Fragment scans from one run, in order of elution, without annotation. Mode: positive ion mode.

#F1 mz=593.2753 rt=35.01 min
mz = 207.7684; 284.0657; 354.9556; 389.7678; 418.6876; 448.7386; 472.6569; 533.2542; 534.2575; 547.3214
Relative intensity = 0.05; 0.17; 0.05; 0.11; 0.05; 0.06; 0.07; 1.00; 0.14; 0.05

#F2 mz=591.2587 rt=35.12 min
mz = 235.2358; 242.1537; 284.0658; 389.7823; 418.6803; 520.1961; 533.2547; 534.2589; 537.7626; 549.9733
Relative intensity = 0.05; 0.05; 0.17; 0.08; 0.05; 0.04; 1.00; 0.20; 0.06; 0.05

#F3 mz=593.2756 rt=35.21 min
mz = 284.0668; 329.6895; 373.4613; 389.8108; 418.6913; 448.7415; 472.6624; 533.2551; 534.2581; 537.7901
Relative intensity = 0.20; 0.08; 0.06; 0.09; 0.06; 0.09; 0.07; 1.00; 0.28; 0.07

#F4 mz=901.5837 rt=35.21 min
mz = 739.5325; 740.5362; 741.5392
Relative intensity = 1.00; 0.41; 0.11

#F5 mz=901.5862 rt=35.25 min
mz = 739.5325; 740.5358; 741.5400
Relative intensity = 1.00; 0.43; 0.11

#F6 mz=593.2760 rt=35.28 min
mz = 207.7760; 257.3007; 284.0675; 329.6909; 389.7556; 389.7838; 448.7445; 473.5262; 533.2549; 534.2581
Relative intensity = 0.08; 0.06; 0.16; 0.08; 0.07; 0.07; 0.07; 0.06; 1.00; 0.25

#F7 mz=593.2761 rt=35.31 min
mz = 207.7783; 284.0666; 389.7544; 389.8008; 418.6786; 448.7487; 472.6535; 533.2551; 534.2583; 575.3422
Relative intensity = 0.09; 0.18; 0.09; 0.08; 0.06; 0.09; 0.06; 1.00; 0.30; 0.06

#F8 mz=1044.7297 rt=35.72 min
mz = 284.0667; 814.5660; 832.5785; 833.5800; 885.6400; 887.6194; 913.6376; 931.6449; 932.6481; 1000.7028
Relative intensity = 0.12; 0.10; 0.32; 0.15; 0.20; 0.10; 0.14; 1.00; 0.48; 0.18

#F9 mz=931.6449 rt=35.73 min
mz = 257.2990; 284.0665; 389.7692; 536.3118; 646.2832; 770.5773; 832.5770; 833.5800; 887.6132; 913.6381
Relative intensity = 0.06; 0.14; 0.07; 0.07; 0.08; 0.06; 1.00; 0.42; 0.10; 0.07

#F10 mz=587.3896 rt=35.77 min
mz = 207.7585; 267.1755; 284.0670; 287.1801; 329.7271; 359.2367; 389.7665; 425.2841; 437.2846; 448.7922
Relative intensity = 0.12; 0.10; 0.24; 0.19; 0.11; 0.17; 0.12; 0.14; 1.00; 0.10

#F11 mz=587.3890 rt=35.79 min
mz = 267.1740; 284.0668; 287.1798; 293.1913; 329.7024; 359.2375; 389.7491; 389.7819; 425.2847; 437.2843
Relative intensity = 0.11; 0.18; 0.17; 0.19; 0.08; 0.22; 0.10; 0.08; 0.13; 1.00

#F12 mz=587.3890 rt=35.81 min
mz = 284.0667; 287.1811; 293.1911; 359.2379; 389.7714; 390.2568; 425.2846; 437.2846; 438.2889; 496.3345
Relative intensity = 0.14; 0.16; 0.19; 0.23; 0.12; 0.13; 0.18; 1.00; 0.32; 0.48

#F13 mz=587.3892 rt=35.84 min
mz = 267.1754; 284.0667; 287.1803; 293.1904; 305.1910; 345.2208; 359.2380; 411.2675; 425.2849; 437.2849
Relative intensity = 0.10; 0.16; 0.16; 0.18; 0.10; 0.09; 0.13; 0.08; 0.13; 1.00

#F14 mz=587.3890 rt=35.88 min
mz = 261.1644; 267.1743; 284.0671; 287.1799; 293.1909; 359.2381; 425.2845; 437.2847; 438.2885; 496.3338
Relative intensity = 0.14; 0.13; 0.14; 0.21; 0.20; 0.23; 0.19; 1.00; 0.20; 0.39

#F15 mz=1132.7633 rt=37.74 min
mz = 683.3748; 840.6176; 868.6145; 886.6244; 887.6290; 939.6857; 940.6892; 985.6925; 986.6960; 1088.7367
Relative intensity = 0.29; 0.28; 0.21; 0.32; 0.17; 0.60; 0.36; 1.00; 0.58; 0.18

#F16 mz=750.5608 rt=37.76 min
mz = 257.3075; 284.0666; 389.7925; 646.2501; 705.5007; 706.5048
Relative intensity = 0.04; 0.06; 0.03; 0.04; 1.00; 0.12

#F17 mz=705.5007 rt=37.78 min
mz = 284.0671; 327.0782; 329.7213; 389.7724; 453.2197; 579.3607; 580.3641; 646.2573
Relative intensity = 0.09; 0.05; 0.04; 0.06; 0.30; 1.00; 0.10; 0.04

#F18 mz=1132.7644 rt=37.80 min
mz = 683.3749; 840.6185; 868.6125; 886.6249; 939.6883; 940.6913; 985.6927; 986.6956; 1088.7375; 1096.1641
Relative intensity = 0.24; 0.19; 0.13; 0.32; 0.58; 0.31; 1.00; 0.51; 0.17; 0.17

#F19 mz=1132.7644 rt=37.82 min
mz = 683.3744; 838.4677; 840.6189; 886.6248; 939.6870; 940.6920; 985.6926; 986.6960; 1088.7336; 1095.6484
Relative intensity = 0.22; 0.20; 0.18; 0.33; 0.54; 0.36; 1.00; 0.68; 0.18; 0.19

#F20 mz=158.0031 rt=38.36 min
mz = 78.9970; 89.9900; 97.0077; 106.9920; 120.0240; 125.0026; 128.9507; 130.0081; 148.0187; 158.0033
Relative intensity = 0.20; 0.07; 1.00; 0.38; 0.13; 0.91; 0.13; 0.17; 0.20; 0.13

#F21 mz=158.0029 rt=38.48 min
mz = 78.9972; 89.9892; 97.0078; 106.9921; 120.0238; 125.0026; 130.0081; 146.9615; 148.0187; 158.0027
Relative intensity = 0.22; 0.06; 1.00; 0.47; 0.15; 0.98; 0.10; 0.05; 0.15; 0.09

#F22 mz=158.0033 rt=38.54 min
mz = 78.9970; 88.9687; 89.9887; 97.0076; 106.9919; 120.0236; 125.0025; 130.0082; 148.0185; 158.0024
Relative intensity = 0.16; 0.05; 0.04; 1.00; 0.42; 0.14; 0.88; 0.10; 0.20; 0.07

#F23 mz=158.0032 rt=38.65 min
mz = 78.9972; 82.0666; 97.0078; 106.9921; 120.0238; 125.0026; 128.9512; 130.0080; 148.0184; 158.0028
Relative intensity = 0.16; 0.03; 0.94; 0.50; 0.15; 1.00; 0.04; 0.11; 0.17; 0.10

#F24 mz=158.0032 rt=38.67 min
mz = 78.9972; 89.9923; 97.0077; 106.9921; 120.0238; 125.0027; 128.9510; 130.0080; 148.0187; 158.0028
Relative intensity = 0.17; 0.04; 1.00; 0.38; 0.16; 0.83; 0.04; 0.08; 0.18; 0.04

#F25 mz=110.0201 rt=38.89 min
mz = 57.9155; 68.0876; 89.9917; 106.0690; 110.0200
Relative intensity = 0.11; 0.09; 0.13; 0.09; 1.00

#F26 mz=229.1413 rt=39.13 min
mz = 76.9868; 85.0367; 89.9912; 128.9510; 163.9406; 169.0967; 181.9513; 186.9563; 204.9667; 205.9705
Relative intensity = 0.07; 0.06; 0.11; 0.10; 0.09; 0.10; 0.13; 1.00; 0.51; 0.10

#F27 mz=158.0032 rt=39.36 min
mz = 78.9970; 89.9887; 97.0077; 106.9920; 120.0236; 125.0025; 130.0084; 146.9622; 148.0189; 158.0031
Relative intensity = 0.17; 0.06; 1.00; 0.47; 0.11; 0.93; 0.06; 0.04; 0.14; 0.08

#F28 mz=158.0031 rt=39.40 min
mz = 78.9970; 82.0655; 97.0077; 106.9920; 120.0237; 125.0026; 130.0079; 141.1421; 148.0185; 158.0027
Relative intensity = 0.15; 0.04; 1.00; 0.42; 0.12; 0.73; 0.10; 0.03; 0.13; 0.06

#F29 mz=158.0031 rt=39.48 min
mz = 55.9346; 78.9971; 97.0078; 106.9921; 120.0236; 123.0586; 125.0026; 130.0080; 148.0185; 158.0022
Relative intensity = 0.04; 0.15; 1.00; 0.39; 0.14; 0.04; 0.90; 0.09; 0.13; 0.07

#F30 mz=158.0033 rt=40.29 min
mz = 59.0491; 78.9972; 95.8548; 97.0077; 106.9921; 120.0238; 125.0026; 143.8806; 148.0184; 156.0542
Relative intensity = 0.05; 0.19; 0.05; 1.00; 0.40; 0.13; 0.95; 0.06; 0.14; 0.05

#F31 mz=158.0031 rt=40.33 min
mz = 78.9973; 89.9891; 97.0077; 106.9920; 120.0237; 125.0026; 130.0076; 142.1447; 143.8799; 148.0187
Relative intensity = 0.16; 0.10; 1.00; 0.44; 0.13; 0.76; 0.06; 0.06; 0.07; 0.13

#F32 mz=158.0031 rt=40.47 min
mz = 75.0451; 78.9971; 89.9878; 97.0077; 102.0309; 106.9920; 114.9475; 120.0239; 125.0025; 148.0180
Relative intensity = 0.04; 0.10; 0.07; 1.00; 0.06; 0.36; 0.04; 0.08; 0.91; 0.12

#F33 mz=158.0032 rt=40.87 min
mz = 78.9756; 78.9972; 89.9873; 97.0077; 106.9920; 120.0238; 125.0026; 125.9114; 130.0077; 148.0181
Relative intensity = 0.05; 0.12; 0.08; 1.00; 0.29; 0.08; 0.75; 0.06; 0.06; 0.08

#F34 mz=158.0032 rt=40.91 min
mz = 70.0875; 71.0166; 77.1122; 78.9971; 79.0442; 97.0076; 106.9920; 120.0235; 125.0025; 148.0186
Relative intensity = 0.05; 0.07; 0.05; 0.14; 0.05; 1.00; 0.40; 0.10; 0.82; 0.09

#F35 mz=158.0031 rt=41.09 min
mz = 55.8995; 78.9971; 97.0077; 106.9920; 120.0240; 125.0025; 130.0081; 143.8840; 148.0188; 150.0825
Relative intensity = 0.06; 0.08; 1.00; 0.33; 0.09; 0.87; 0.09; 0.07; 0.15; 0.06

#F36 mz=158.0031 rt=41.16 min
mz = 78.9970; 89.9837; 97.0076; 106.9920; 120.0235; 125.0025; 130.0077; 143.8799; 148.0186; 158.0029
Relative intensity = 0.14; 0.08; 1.00; 0.43; 0.11; 0.86; 0.07; 0.09; 0.11; 0.07

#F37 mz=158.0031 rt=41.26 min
mz = 78.9972; 85.0180; 89.9831; 97.0078; 106.9922; 115.0623; 120.0238; 125.0026; 130.0082; 148.0184
Relative intensity = 0.14; 0.06; 0.07; 1.00; 0.29; 0.06; 0.08; 0.77; 0.07; 0.08

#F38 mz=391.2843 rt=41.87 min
mz = 105.8983; 149.0233; 167.0336; 257.0971; 279.1598; 284.0663; 328.0011; 329.7121; 335.1563; 389.7122
Relative intensity = 0.07; 1.00; 0.19; 0.06; 0.12; 0.26; 0.09; 0.09; 0.07; 0.18

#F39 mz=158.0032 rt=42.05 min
mz = 59.9726; 60.0340; 68.9769; 78.9971; 97.0077; 106.9920; 120.0237; 120.1170; 125.0026; 148.0187
Relative intensity = 0.06; 0.07; 0.06; 0.18; 1.00; 0.42; 0.09; 0.08; 0.83; 0.11

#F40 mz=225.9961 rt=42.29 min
mz = 71.0163; 89.9814; 141.1673; 157.0829; 165.9810; 184.9692; 192.1881; 202.9799; 204.8940; 207.7651
Relative intensity = 0.05; 0.07; 0.05; 0.05; 0.05; 1.00; 0.06; 0.09; 0.05; 0.08

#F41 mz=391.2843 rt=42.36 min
mz = 149.0232; 165.1951; 165.9892; 167.0342; 207.7652; 279.1597; 284.0652; 358.1462; 385.8732; 389.7304
Relative intensity = 1.00; 0.07; 0.07; 0.17; 0.10; 0.14; 0.29; 0.07; 0.07; 0.11

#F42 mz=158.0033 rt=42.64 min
mz = 78.9971; 89.9769; 97.0077; 106.9920; 120.0234; 125.0026; 125.9108; 136.0648; 143.8773; 148.0188
Relative intensity = 0.15; 0.09; 1.00; 0.45; 0.11; 0.67; 0.09; 0.08; 0.09; 0.12

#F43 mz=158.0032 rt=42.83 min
mz = 71.0165; 78.9971; 89.9773; 95.0911; 97.0077; 106.9920; 125.0025; 130.0077; 148.0182; 158.0031
Relative intensity = 0.07; 0.16; 0.10; 0.08; 1.00; 0.39; 0.77; 0.08; 0.11; 0.08

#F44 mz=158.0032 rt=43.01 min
mz = 64.9191; 74.0353; 77.0642; 78.9971; 88.8625; 89.9772; 97.0077; 100.0290; 106.9921; 125.0026
Relative intensity = 0.07; 0.07; 0.08; 0.14; 0.07; 0.08; 1.00; 0.07; 0.34; 0.69

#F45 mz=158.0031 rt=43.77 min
mz = 71.0187; 78.9970; 89.9748; 97.0077; 106.9921; 125.0025; 148.0186; 158.0033
Relative intensity = 0.06; 0.12; 0.08; 1.00; 0.36; 0.85; 0.09; 0.09

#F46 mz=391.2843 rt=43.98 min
mz = 149.0233; 165.9812; 167.0334; 207.7599; 225.9065; 226.7412; 279.1583; 284.0658; 329.7034; 389.7697
Relative intensity = 1.00; 0.06; 0.18; 0.09; 0.07; 0.07; 0.18; 0.23; 0.09; 0.14

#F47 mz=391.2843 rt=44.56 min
mz = 95.1006; 125.9175; 149.0234; 167.0337; 250.0124; 279.1591; 284.0655; 329.7182; 389.7431; 389.7679
Relative intensity = 0.09; 0.09; 1.00; 0.23; 0.08; 0.17; 0.28; 0.10; 0.11; 0.16

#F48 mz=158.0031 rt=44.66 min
mz = 53.0401; 78.9968; 89.9772; 97.0077; 106.9920; 120.0235; 125.0025; 143.8667; 148.0189; 158.0023
Relative intensity = 0.08; 0.12; 0.12; 1.00; 0.45; 0.14; 0.80; 0.09; 0.11; 0.08

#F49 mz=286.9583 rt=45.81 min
mz = 124.9999; 125.9101; 160.9765; 162.9736; 186.9923; 207.7691; 222.9688; 224.9657; 257.3174; 284.0649
Relative intensity = 0.25; 0.10; 0.19; 0.09; 0.17; 0.12; 0.40; 1.00; 0.09; 0.24

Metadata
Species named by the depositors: Actinobacteria
Data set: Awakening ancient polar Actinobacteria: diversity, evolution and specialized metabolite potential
